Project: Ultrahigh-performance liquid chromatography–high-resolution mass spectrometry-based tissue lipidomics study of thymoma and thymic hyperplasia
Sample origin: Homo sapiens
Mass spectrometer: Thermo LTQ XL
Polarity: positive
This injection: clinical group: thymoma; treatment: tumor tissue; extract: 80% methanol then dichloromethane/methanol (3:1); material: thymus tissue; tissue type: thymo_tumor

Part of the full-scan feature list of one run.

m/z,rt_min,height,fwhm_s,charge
768.617,7.62,7.3e4,21,-
794.639,7.62,6.3e4,11,-
758.544,7.62,2.6e4,14,-
788.563,7.62,2.4e4,9,-
811.577,7.62,1.9e4,5,-
113.107,7.62,1.5e4,7,-
769.544,7.62,1.5e4,16,-
198.278,7.63,3.9e4,13,-
720.581,7.66,2.2e4,24,-
618.313,7.66,1.1e4,18,-
724.568,7.68,7.8e4,12,1
834.577,7.68,7.7e4,12,-
834.563,7.68,7.0e4,10,1
834.652,7.68,6.2e4,7,1
102.091,7.68,5.9e4,32,-
810.579,7.68,5.8e4,20,-
810.567,7.68,4.7e4,17,1
794.653,7.68,4.3e4,7,1
724.590,7.68,3.7e4,19,-
834.549,7.68,3.3e4,13,-
794.554,7.68,2.7e4,13,-
834.674,7.68,2.7e4,21,1
794.538,7.68,2.2e4,20,-
429.387,7.68,2.2e4,12,-
811.652,7.68,2.1e4,10,-
810.672,7.68,2.0e4,13,-
796.634,7.68,2.0e4,7,-
768.663,7.68,1.9e4,11,-
708.556,7.68,1.4e4,13,1
811.552,7.68,1.1e4,7,-
860.615,7.69,1.0e5,21,-
724.471,7.69,3.8e4,5,1
834.665,7.69,3.3e4,4,1
834.536,7.69,3.1e4,8,-
904.615,7.69,2.8e4,4,-
862.620,7.69,1.7e4,12,-
125.986,7.69,1.5e4,11,-
834.720,7.69,1.2e4,10,-
603.499,7.69,1.1e4,10,-
724.598,7.71,2.4e4,23,-
724.557,7.72,1.1e5,12,1
724.504,7.72,1.1e5,11,1
724.476,7.72,4.1e4,12,1
200.143,7.72,3.2e4,4,-
795.588,7.72,1.9e4,6,-
724.413,7.72,1.7e4,13,-
724.649,7.72,1.7e4,4,-
836.586,7.72,1.3e4,4,-
770.577,7.72,1.1e4,5,-
840.495,7.72,1.1e4,26,-
861.618,7.73,5.9e4,21,-
198.279,7.73,4.6e4,11,-
835.561,7.73,2.9e4,16,-
706.513,7.73,2.4e4,7,-
181.135,7.73,2.2e4,22,-
838.605,7.73,1.8e4,6,-
208.653,7.73,1.8e4,22,-
835.544,7.73,1.2e4,6,-
792.554,7.75,8.6e4,20,-
680.510,7.75,3.1e4,20,-
429.394,7.75,2.1e4,13,-
834.707,7.75,1.9e4,9,-
966.131,7.75,1.7e4,13,-
618.325,7.75,1.3e4,16,-
608.380,7.75,1.3e4,19,-
834.520,7.76,2.8e4,12,-
680.450,7.76,2.2e4,11,-
856.582,7.76,1.9e4,28,-
810.548,7.76,1.8e4,5,-
838.637,7.76,1.7e4,7,-
750.471,7.76,1.4e4,16,-
737.546,7.76,1.4e4,19,-
781.593,7.78,1.1e5,29,-
198.280,7.78,4.7e4,22,-
750.510,7.78,1.9e4,12,-
724.430,7.78,1.9e4,13,-
701.410,7.78,1.4e4,20,-
680.427,7.78,1.3e4,18,-
834.480,7.78,1.2e4,9,-
811.629,7.79,3.3e4,4,-
685.435,7.79,1.4e4,20,-
496.229,7.79,1.2e4,8,-
710.519,7.81,6.9e4,18,1
1046.792,7.81,4.4e4,19,1
822.624,7.81,2.7e4,35,-
552.311,7.81,1.6e4,8,-
746.509,7.82,2.6e4,28,-
906.586,7.82,2.1e4,7,-
315.475,7.82,1.1e4,16,-
834.523,7.84,2.2e4,11,-
747.598,7.84,2.1e4,44,-
814.612,7.84,1.9e4,18,-
724.419,7.84,1.3e4,20,-
1000.787,7.84,1.3e4,15,-
724.648,7.84,1.1e4,11,-
100.735,7.84,1.1e4,9,-
795.644,7.84,1.1e4,9,-
834.578,7.85,8.1e4,11,1
754.538,7.85,7.1e4,15,1
200.146,7.85,3.2e4,15,-
